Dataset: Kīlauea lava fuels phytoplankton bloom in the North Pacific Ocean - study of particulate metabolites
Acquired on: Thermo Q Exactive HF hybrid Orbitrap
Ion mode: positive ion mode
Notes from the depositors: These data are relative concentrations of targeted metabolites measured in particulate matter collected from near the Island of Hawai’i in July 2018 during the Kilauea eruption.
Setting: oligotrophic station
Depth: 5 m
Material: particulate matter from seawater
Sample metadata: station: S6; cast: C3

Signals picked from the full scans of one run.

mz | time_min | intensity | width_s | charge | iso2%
156.9906 | 9.56 | 1.5e5 | 3 | - | -
124.0451 | 9.56 | 4.5e4 | 5 | - | -
211.1693 | 9.57 | 6.2e4 | 5 | - | -
188.5634 | 9.57 | 2.2e5 | 3 | - | -
95.0496 | 9.58 | 1.9e5 | 9 | - | -
119.0856 | 9.58 | 7.1e4 | 2 | - | -
223.0636 | 9.58 | 4.3e4 | 3 | - | -
432.2382 | 9.59 | 6.1e5 | 3 | 1 | 4
109.0227 | 9.59 | 4.5e5 | 535 | - | -
156.9906 | 9.59 | 1.5e5 | 3 | - | -
102.0917 | 9.59 | 8.4e4 | 5 | - | -
135.0805 | 9.59 | 3.7e4 | 4 | - | -
99.0139 | 9.59 | 3.2e4 | 6 | - | -
460.2694 | 9.59 | 3.3e5 | 4 | 1 | 6
197.0202 | 9.59 | 5.3e4 | 9 | - | -
180.5746 | 9.59 | 3.2e4 | 5 | - | -
437.1936 | 9.60 | 6.7e4 | 3 | - | -
297.2424 | 9.60 | 3.9e4 | 4 | - | -
281.1383 | 9.60 | 3.9e4 | 3 | - | -
183.9884 | 9.61 | 4.3e4 | 3 | - | -
140.0212 | 9.62 | 5.0e5 | 430 | - | -
144.9938 | 9.62 | 4.7e4 | 10 | - | -
139.0295 | 9.62 | 3.6e4 | 11 | - | -
102.0916 | 9.62 | 7.1e4 | 2 | - | -
258.2792 | 9.63 | 2.0e5 | 3 | 1 | -
102.0409 | 9.63 | 9.0e4 | 12 | - | -
222.6135 | 9.63 | 5.8e4 | 3 | - | -
122.5564 | 9.63 | 5.0e4 | 7 | - | -
288.2896 | 9.64 | 2.1e5 | 3 | 1 | -
122.5383 | 9.64 | 4.4e4 | 4 | - | -
144.9707 | 9.64 | 3.9e4 | 4 | - | -
183.9884 | 9.64 | 3.4e4 | 3 | - | -
156.9906 | 9.65 | 1.5e5 | 3 | - | -
212.0323 | 9.65 | 8.5e4 | 318 | - | -
197.0200 | 9.65 | 5.2e4 | 3 | - | -
156.9906 | 9.68 | 1.6e5 | 3 | - | -
156.9840 | 9.68 | 7.0e5 | 649 | - | -
199.9880 | 9.68 | 6.0e5 | 11 | - | -
181.0477 | 9.68 | 1.6e5 | 27 | - | -
174.0335 | 9.68 | 8.8e4 | 344 | - | -
129.5551 | 9.68 | 7.7e4 | 104 | - | -
303.3086 | 9.69 | 3.3e4 | 9 | - | -
104.0307 | 9.69 | 6.0e5 | 501 | - | -
233.1899 | 9.69 | 6.7e4 | 5 | - | -
257.1536 | 9.69 | 3.4e4 | 2 | - | -
282.2064 | 9.70 | 4.7e4 | 3 | - | -
156.9906 | 9.73 | 1.5e5 | 5 | - | -
278.9102 | 9.73 | 9.4e4 | 307 | - | -
102.0917 | 9.73 | 7.8e4 | 3 | - | -
325.2010 | 9.73 | 5.3e4 | 4 | - | -
111.0206 | 9.74 | 4.2e5 | 9 | - | -
111.5221 | 9.74 | 4.3e4 | 4 | - | -
214.2531 | 9.75 | 7.4e4 | 4 | - | -
163.0013 | 9.75 | 3.5e4 | 34 | - | -
304.6903 | 9.76 | 4.0e4 | 16 | - | -
183.9884 | 9.76 | 3.3e4 | 2 | - | -
199.9880 | 9.77 | 5.6e5 | 7 | - | -
149.0597 | 9.77 | 9.6e4 | 4 | - | -
99.0141 | 9.77 | 3.3e4 | 5 | - | -
102.0917 | 9.78 | 9.1e4 | 2 | - | -
124.0452 | 9.78 | 3.5e4 | 7 | - | -
293.2110 | 9.79 | 4.5e4 | 3 | - | -
197.0200 | 9.80 | 5.3e4 | 4 | - | -
92.5228 | 9.80 | 3.5e4 | 7 | - | -
131.0351 | 9.80 | 4.5e4 | 7 | - | -
111.0206 | 9.81 | 4.1e5 | 4 | - | -
288.9389 | 9.81 | 5.5e4 | 88 | - | -
222.6150 | 9.82 | 5.5e4 | 3 | - | -
156.9906 | 9.84 | 1.4e5 | 3 | - | -
188.5634 | 9.85 | 1.5e5 | 3 | - | -
141.9835 | 9.85 | 4.0e4 | 28 | - | -
199.9880 | 9.85 | 5.7e5 | 9 | - | -
102.3007 | 9.85 | 3.7e4 | 5 | - | -
101.7688 | 9.86 | 3.9e4 | 6 | - | -
172.9564 | 9.87 | 4.7e5 | 79 | 1 | -
280.1908 | 9.87 | 1.9e5 | 3 | - | -
234.1619 | 9.87 | 4.1e4 | 3 | - | -
209.1537 | 9.87 | 3.4e4 | 8 | - | -
102.0410 | 9.88 | 8.0e4 | 14 | - | -
122.5385 | 9.88 | 4.5e4 | 3 | - | -
124.0413 | 9.88 | 1.4e5 | 39 | - | -
281.1940 | 9.89 | 3.5e4 | 4 | - | -
267.1720 | 9.89 | 3.4e4 | 4 | - | -
111.0206 | 9.90 | 4.2e5 | 8 | - | -
122.5567 | 9.90 | 4.8e4 | 7 | - | -
144.9943 | 9.90 | 4.2e4 | 6 | - | -
139.0293 | 9.90 | 3.3e4 | 6 | - | -
102.0917 | 9.92 | 8.3e4 | 9 | - | -
200.2009 | 9.92 | 6.9e4 | 3 | - | -
112.5197 | 9.92 | 3.8e4 | 4 | - | -
180.0218 | 9.92 | 3.3e4 | 174 | - | -
194.0215 | 9.92 | 6.1e4 | 292 | - | -
183.9885 | 9.92 | 3.8e4 | 7 | - | -
184.0373 | 9.93 | 7.2e4 | 242 | - | -
188.5634 | 9.94 | 1.4e5 | 4 | - | -
319.9367 | 9.94 | 4.4e4 | 68 | - | -
113.0170 | 9.94 | 3.5e4 | 7 | - | -
102.0273 | 9.96 | 8.8e4 | 3 | - | -
111.5220 | 9.97 | 4.2e4 | 5 | - | -
277.1799 | 9.97 | 3.6e4 | 3 | - | -
209.0767 | 9.98 | 7.4e4 | 14 | - | -
295.1903 | 9.98 | 3.3e4 | 4 | - | -
156.9906 | 9.98 | 1.5e5 | 6 | - | -
123.0459 | 9.99 | 3.1e5 | 268 | - | -
188.5634 | 9.99 | 1.9e5 | 4 | - | -
222.6140 | 9.99 | 5.9e4 | 5 | - | -
111.0206 | 9.99 | 4.4e5 | 10 | - | -
111.5217 | 9.99 | 4.0e4 | 3 | - | -
102.3007 | 10.00 | 3.4e4 | 6 | - | -
274.0355 | 10.00 | 3.3e4 | 4 | - | -
199.9880 | 10.01 | 5.4e5 | 3 | - | -
103.9559 | 10.01 | 2.0e5 | 14 | - | -
102.0917 | 10.01 | 8.5e4 | 8 | - | -
156.9906 | 10.02 | 1.4e5 | 4 | - | -
95.0443 | 10.03 | 3.4e5 | 115 | - | -
105.0451 | 10.03 | 8.4e4 | 68 | - | -
315.1955 | 10.03 | 7.8e4 | 3 | - | -
197.0201 | 10.03 | 6.2e4 | 14 | - | -
302.3053 | 10.04 | 2.4e5 | 4 | - | -
188.5634 | 10.04 | 1.4e5 | 2 | - | -
111.5221 | 10.05 | 3.8e4 | 6 | - | -
199.9880 | 10.05 | 5.5e5 | 7 | - | -
102.0410 | 10.05 | 7.5e4 | 6 | - | -
122.5564 | 10.05 | 4.7e4 | 7 | - | -
122.5385 | 10.05 | 4.2e4 | 2 | - | -
144.9708 | 10.05 | 3.9e4 | 2 | - | -
188.5634 | 10.07 | 1.5e5 | 2 | - | -
279.1591 | 10.08 | 8.8e4 | 6 | - | -
183.9883 | 10.08 | 3.4e4 | 2 | - | -
102.3008 | 10.08 | 3.6e4 | 4 | - | -
102.0916 | 10.09 | 7.5e4 | 2 | - | -
200.9909 | 10.11 | 3.4e4 | 4 | - | -
269.2112 | 10.12 | 1.0e5 | 3 | - | -
155.1066 | 10.12 | 4.3e4 | 4 | - | -
111.0205 | 10.15 | 4.2e5 | 5 | - | -
103.9559 | 10.15 | 2.1e5 | 6 | - | -
181.0477 | 10.16 | 1.7e5 | 46 | - | -
199.9880 | 10.16 | 5.3e5 | 3 | 1 | -
95.0496 | 10.16 | 1.4e5 | 8 | - | -
327.8771 | 10.16 | 3.6e4 | 14 | - | -
156.9906 | 10.17 | 1.4e5 | 5 | - | -
102.0413 | 10.17 | 8.1e4 | 15 | - | -
141.9835 | 10.17 | 3.9e4 | 8 | - | -
111.0205 | 10.18 | 4.3e5 | 7 | - | -
214.9862 | 10.18 | 5.9e4 | 80 | - | -
342.1915 | 10.18 | 3.8e4 | 5 | - | -
102.0917 | 10.18 | 8.4e4 | 5 | - | -
111.0205 | 10.19 | 3.8e5 | 2 | - | -
222.6133 | 10.20 | 5.7e4 | 10 | - | -
102.0426 | 10.20 | 4.8e4 | 6 | - | -
258.2792 | 10.20 | 1.8e5 | 4 | 1 | -
325.2374 | 10.21 | 8.6e4 | 3 | - | -
102.0916 | 10.21 | 9.0e4 | 1 | - | -
307.2267 | 10.21 | 5.0e4 | 3 | - | -
103.9559 | 10.23 | 1.9e5 | 2 | - | -
101.7688 | 10.24 | 4.2e4 | 4 | - | -
102.3007 | 10.24 | 3.5e4 | 1 | - | -
219.6068 | 10.24 | 5.8e4 | 3 | - | -
240.1201 | 10.24 | 4.4e4 | 3 | - | -
119.0494 | 10.25 | 3.4e4 | 3 | - | -
221.1172 | 10.25 | 3.2e5 | 3 | 1 | 6
147.0440 | 10.25 | 2.1e5 | 3 | - | -
259.1693 | 10.25 | 8.3e4 | 3 | - | -
258.2428 | 10.25 | 4.9e4 | 9 | - | -
183.9884 | 10.25 | 3.4e4 | 6 | - | -
156.9906 | 10.26 | 1.3e5 | 2 | - | -
165.0546 | 10.26 | 8.2e4 | 3 | - | -
203.1066 | 10.26 | 6.0e4 | 3 | - | -
122.5570 | 10.26 | 4.1e4 | 4 | - | -
144.9947 | 10.26 | 4.0e4 | 4 | - | -
113.0170 | 10.26 | 3.4e4 | 26 | - | -
102.0917 | 10.27 | 9.3e4 | 8 | - | -
169.0088 | 10.28 | 5.7e4 | 29 | - | -
111.5221 | 10.28 | 4.0e4 | 12 | - | -
399.2506 | 10.29 | 8.1e4 | 3 | - | -
318.3002 | 10.29 | 3.7e4 | 3 | - | -
95.0496 | 10.30 | 1.4e5 | 16 | - | -
199.9880 | 10.31 | 5.1e5 | 3 | 1 | -
102.0259 | 10.31 | 6.7e4 | 8 | - | -
327.2506 | 10.31 | 5.2e4 | 4 | - | -
156.9906 | 10.32 | 1.4e5 | 5 | - | -
322.2952 | 10.32 | 6.3e4 | 3 | - | -
122.5574 | 10.32 | 4.3e4 | 6 | - | -
102.3006 | 10.32 | 3.6e4 | 4 | - | -
111.0205 | 10.32 | 3.8e5 | 3 | - | -
102.0260 | 10.32 | 6.5e4 | 11 | - | -
305.2686 | 10.33 | 4.8e4 | 3 | - | -
261.2424 | 10.33 | 4.4e4 | 4 | - | -
131.0350 | 10.33 | 4.2e4 | 10 | - | -
200.9912 | 10.33 | 3.6e4 | 4 | - | -
197.0201 | 10.34 | 5.1e4 | 15 | - | -
95.5460 | 10.34 | 4.2e4 | 3 | - | -
188.5634 | 10.35 | 1.3e5 | 2 | - | -
163.0754 | 10.35 | 8.0e4 | 4 | - | -
199.9880 | 10.36 | 5.1e5 | 1 | - | -
103.9559 | 10.37 | 1.9e5 | 8 | - | -
102.0917 | 10.37 | 8.6e4 | 3 | - | -
102.0275 | 10.37 | 6.6e4 | 2 | - | -
293.1747 | 10.38 | 1.1e5 | 3 | 1 | -
131.0350 | 10.40 | 3.4e4 | 3 | - | -
102.0917 | 10.41 | 8.0e4 | 4 | - | -
222.6139 | 10.41 | 5.8e4 | 13 | - | -
118.1229 | 10.41 | 3.2e4 | 3 | - | -
188.5634 | 10.41 | 1.4e5 | 3 | - | -
111.5217 | 10.42 | 3.3e4 | 3 | - | -
271.2267 | 10.42 | 9.0e4 | 4 | 1 | -
188.5634 | 10.43 | 1.4e5 | 2 | - | -
131.0350 | 10.43 | 3.5e4 | 6 | - | -
199.9880 | 10.45 | 5.0e5 | 6 | - | -
219.1744 | 10.45 | 5.3e4 | 3 | - | -
183.9885 | 10.45 | 3.8e4 | 11 | - | -
102.0270 | 10.47 | 7.3e4 | 9 | - | -
122.5384 | 10.47 | 4.4e4 | 4 | - | -
249.1849 | 10.47 | 2.9e5 | 3 | 1 | -
122.5562 | 10.47 | 5.0e4 | 8 | - | -
139.0295 | 10.47 | 3.4e4 | 11 | - | -
188.5634 | 10.49 | 2.3e5 | 3 | - | -
144.9938 | 10.49 | 4.9e4 | 8 | - | -
163.0013 | 10.49 | 3.4e4 | 45 | - | -
242.2842 | 10.49 | 1.8e5 | 4 | 1 | -
102.0410 | 10.49 | 8.0e4 | 12 | - | -
156.9906 | 10.50 | 1.6e5 | 11 | - | -
90.0088 | 10.50 | 3.3e4 | 2 | - | -
321.2425 | 10.50 | 9.0e4 | 4 | 1 | -
235.1693 | 10.51 | 6.5e5 | 3 | 1 | -
95.0496 | 10.51 | 1.5e5 | 17 | - | -
209.0767 | 10.51 | 8.5e4 | 17 | - | -
102.3007 | 10.51 | 3.6e4 | 2 | - | -
213.2832 | 10.51 | 3.5e4 | 2 | - | -
196.5497 | 10.51 | 3.4e4 | 30 | - | -
199.9880 | 10.52 | 5.2e5 | 3 | - | -
188.5634 | 10.52 | 2.4e5 | 9 | - | -
222.6136 | 10.52 | 5.9e4 | 3 | - | -
111.0206 | 10.53 | 4.4e5 | 15 | - | -
124.5437 | 10.53 | 4.0e5 | 437 | - | -
111.5222 | 10.53 | 4.2e4 | 9 | - | -
124.0413 | 10.53 | 1.2e5 | 3 | - | -
167.5484 | 10.53 | 6.3e4 | 19 | - | -
122.5573 | 10.53 | 4.1e4 | 5 | - | -
256.2998 | 10.53 | 3.3e4 | 4 | - | -
131.0351 | 10.54 | 3.9e4 | 5 | - | -
209.0768 | 10.54 | 8.6e4 | 3 | - | -
111.5380 | 10.54 | 5.6e4 | 15 | - | -
160.0304 | 10.54 | 4.1e4 | 11 | - | -
274.0897 | 10.54 | 3.4e4 | 9 | - | -
129.0404 | 10.55 | 5.1e4 | 126 | - | -
222.6155 | 10.55 | 4.7e4 | 4 | - | -
197.0202 | 10.56 | 5.6e4 | 33 | - | -
199.9880 | 10.57 | 5.1e5 | 2 | - | -
327.0781 | 10.57 | 4.5e5 | 3 | 1 | -
102.0412 | 10.57 | 9.4e4 | 5 | - | -
122.5565 | 10.57 | 5.8e4 | 5 | - | -
156.9906 | 10.58 | 1.4e5 | 11 | - | -
307.9108 | 10.58 | 1.1e5 | 233 | - | -
326.1967 | 10.58 | 1.1e5 | 3 | - | -
324.8430 | 10.58 | 9.1e4 | 300 | - | -
232.6073 | 10.58 | 3.9e4 | 2 | - | -
326.8400 | 10.58 | 1.2e5 | 326 | - | -
209.0365 | 10.58 | 3.8e4 | 25 | - | -
200.9912 | 10.59 | 3.9e4 | 12 | - | -
102.3008 | 10.59 | 3.2e4 | 3 | - | -
183.9884 | 10.60 | 3.7e4 | 3 | - | -
111.5219 | 10.61 | 3.4e4 | 2 | - | -
225.0295 | 10.61 | 2.2e5 | 479 | - | -
99.0140 | 10.61 | 3.9e4 | 11 | - | -
321.2424 | 10.62 | 7.6e4 | 3 | - | -
299.3057 | 10.62 | 4.6e4 | 3 | - | -
111.0205 | 10.63 | 3.9e5 | 6 | - | -
169.0088 | 10.63 | 5.9e4 | 19 | - | -
102.0274 | 10.63 | 7.3e4 | 7 | - | -
196.0168 | 10.64 | 8.1e5 | 463 | - | -
147.9837 | 10.64 | 2.9e5 | 108 | - | -
215.9800 | 10.64 | 2.6e5 | 252 | - | -
131.0350 | 10.64 | 3.6e4 | 9 | - | -
111.5218 | 10.64 | 3.8e4 | 6 | - | -
239.2005 | 10.65 | 4.9e4 | 4 | - | -
102.0917 | 10.66 | 1.0e5 | 22 | - | -
199.9880 | 10.67 | 5.0e5 | 7 | - | -
188.5633 | 10.67 | 1.9e5 | 2 | - | -
105.0339 | 10.67 | 8.2e4 | 7 | - | -
388.2118 | 10.67 | 7.9e4 | 5 | - | -
317.9397 | 10.67 | 6.4e4 | 169 | - | -
330.3366 | 10.67 | 3.8e4 | 15 | - | -
365.1360 | 10.67 | 2.2e5 | 5 | - | -
343.1540 | 10.67 | 2.1e5 | 7 | 1 | -
361.1838 | 10.67 | 4.4e4 | 3 | - | -
163.0753 | 10.68 | 5.0e5 | 6 | 1 | -
102.3008 | 10.68 | 3.5e4 | 6 | - | -
102.0423 | 10.69 | 3.9e4 | 6 | - | -
115.0591 | 10.69 | 3.4e4 | 70 | - | -
279.1591 | 10.69 | 2.7e5 | 7 | 1 | -
360.1805 | 10.69 | 1.4e5 | 6 | - | -
366.1393 | 10.69 | 4.4e4 | 8 | - | -
124.0413 | 10.70 | 1.3e5 | 11 | - | -
209.0767 | 10.70 | 9.0e4 | 8 | - | -
111.0206 | 10.71 | 3.7e5 | 1 | - | -
301.1410 | 10.71 | 3.5e4 | 5 | - | -
277.1799 | 10.71 | 8.5e4 | 4 | - | -
144.9934 | 10.71 | 4.4e4 | 5 | - | -
183.9883 | 10.71 | 3.4e4 | 5 | - | -
169.0088 | 10.72 | 5.5e4 | 89 | - | -
205.0859 | 10.72 | 3.8e4 | 6 | - | -
111.0205 | 10.72 | 3.4e5 | 2 | - | -
188.5634 | 10.72 | 1.6e5 | 2 | - | -
150.0266 | 10.72 | 3.6e4 | 10 | - | -
102.0273 | 10.73 | 6.8e4 | 4 | - | -
192.0224 | 10.74 | 3.3e4 | 52 | - | -
199.9880 | 10.74 | 4.6e5 | 2 | - | -
124.0411 | 10.74 | 1.1e5 | 2 | - | -
190.0499 | 10.74 | 6.8e4 | 8 | - | -
111.5221 | 10.74 | 4.0e4 | 4 | - | -
156.9906 | 10.75 | 1.3e5 | 6 | - | -
475.2974 | 10.75 | 7.2e4 | 3 | 1 | -
188.5634 | 10.75 | 1.4e5 | 1 | - | -
144.9708 | 10.76 | 3.8e4 | 3 | - | -
341.2662 | 10.76 | 3.4e4 | 4 | - | -
319.2844 | 10.76 | 3.4e4 | 4 | - | -
102.0410 | 10.76 | 7.1e4 | 10 | - | -
122.5564 | 10.76 | 4.7e4 | 9 | - | -
131.0350 | 10.76 | 4.3e4 | 4 | - | -
336.3108 | 10.76 | 3.7e4 | 4 | - | -
111.0206 | 10.77 | 4.1e5 | 35 | - | -
323.8832 | 10.77 | 8.5e4 | 331 | - | -
275.2581 | 10.78 | 6.9e4 | 3 | - | -
273.1849 | 10.78 | 3.8e4 | 4 | - | -
199.9880 | 10.79 | 4.8e5 | 3 | 1 | -
147.0309 | 10.80 | 4.6e5 | 504 | - | -
276.9131 | 10.80 | 1.4e5 | 460 | - | -
101.7688 | 10.80 | 3.8e4 | 4 | - | -
102.3007 | 10.80 | 3.6e4 | 4 | - | -
214.9860 | 10.81 | 5.4e4 | 2 | - | -
222.6144 | 10.81 | 5.4e4 | 9 | - | -
183.9885 | 10.81 | 3.5e4 | 8 | - | -
92.5228 | 10.81 | 3.3e4 | 8 | - | -
124.0414 | 10.82 | 1.2e5 | 5 | - | -
266.8843 | 10.82 | 5.5e4 | 200 | - | -
157.9874 | 10.82 | 4.0e4 | 49 | - | -
188.5634 | 10.82 | 1.5e5 | 8 | - | -
156.9906 | 10.82 | 1.3e5 | 5 | - | -
102.0271 | 10.83 | 6.8e4 | 12 | - | -
124.0413 | 10.87 | 1.1e5 | 5 | - | -
222.6146 | 10.88 | 5.6e4 | 4 | - | -
111.5219 | 10.88 | 3.7e4 | 9 | - | -
111.5380 | 10.88 | 4.0e4 | 12 | - | -
102.0917 | 10.89 | 9.9e4 | 4 | - | -
199.1692 | 10.90 | 3.3e4 | 8 | - | -
122.5384 | 10.90 | 3.7e4 | 4 | - | -
199.9880 | 10.91 | 4.5e5 | 2 | - | -
124.0414 | 10.91 | 1.2e5 | 7 | - | -
256.2635 | 10.91 | 3.7e4 | 3 | - | -
228.2323 | 10.92 | 7.1e4 | 4 | - | -
195.0316 | 10.92 | 4.6e4 | 138 | - | -
232.1697 | 10.93 | 5.6e4 | 5 | - | -
102.0917 | 10.93 | 8.5e4 | 4 | - | -
222.6142 | 10.94 | 5.5e4 | 7 | 2 | -
311.9048 | 10.94 | 4.0e4 | 40 | - | -
111.5211 | 10.94 | 3.8e4 | 8 | - | -
102.3008 | 10.94 | 3.2e4 | 4 | - | -
328.8370 | 10.94 | 6.0e4 | 251 | - | -
131.0350 | 10.94 | 3.6e4 | 9 | - | -
122.5572 | 10.95 | 4.8e4 | 8 | - | -
335.1254 | 10.96 | 2.3e5 | 3 | 1 | -
397.0960 | 10.96 | 4.2e4 | 4 | - | -
217.0753 | 10.96 | 3.6e4 | 4 | - | -
183.9884 | 10.96 | 3.3e4 | 4 | - | -
91.0548 | 10.96 | 6.1e5 | 3 | 1 | -
358.2013 | 10.96 | 2.5e5 | 3 | 1 | -
190.0499 | 10.96 | 2.4e5 | 3 | 1 | -
205.0860 | 10.96 | 1.8e5 | 3 | 1 | -
188.5634 | 10.96 | 1.5e5 | 4 | - | -
343.0966 | 10.96 | 6.5e4 | 4 | - | -
121.0286 | 10.96 | 4.5e4 | 3 | - | -
330.1701 | 10.96 | 3.8e4 | 3 | - | -
98.5125 | 10.97 | 3.2e5 | 33 | - | -
102.0411 | 10.97 | 7.4e4 | 10 | - | -
181.0477 | 10.98 | 1.6e5 | 147 | - | -
214.9832 | 10.99 | 3.4e4 | 65 | - | -
377.3261 | 10.99 | 3.3e4 | 5 | - | -
202.0035 | 10.99 | 6.3e4 | 332 | - | -
519.2197 | 10.99 | 5.9e4 | 7 | - | -
224.9713 | 11.01 | 5.5e4 | 133 | - | -
554.2566 | 11.01 | 4.9e4 | 6 | - | -
350.3266 | 11.01 | 4.4e4 | 6 | - | -
355.2819 | 11.01 | 4.0e4 | 5 | - | -
199.9880 | 11.01 | 4.4e5 | 3 | - | -
209.0767 | 11.02 | 6.5e4 | 8 | - | -
131.0350 | 11.02 | 3.7e4 | 5 | - | -
144.9952 | 11.03 | 4.6e4 | 7 | - | -
102.0273 | 11.04 | 7.8e4 | 5 | - | -
103.9559 | 11.05 | 2.1e5 | 40 | - | -
156.9906 | 11.05 | 1.3e5 | 10 | - | -
131.0350 | 11.05 | 3.7e4 | 2 | - | -
330.3367 | 11.05 | 1.2e5 | 4 | 1 | -
325.8801 | 11.05 | 8.1e4 | 296 | - | -
340.8154 | 11.05 | 4.3e4 | 11 | - | -
95.0496 | 11.06 | 1.1e5 | 39 | - | -
102.0917 | 11.07 | 9.6e4 | 4 | - | -
156.9906 | 11.07 | 1.2e5 | 2 | - | -
222.6135 | 11.07 | 5.6e4 | 10 | - | -
197.0201 | 11.07 | 5.5e4 | 9 | - | -
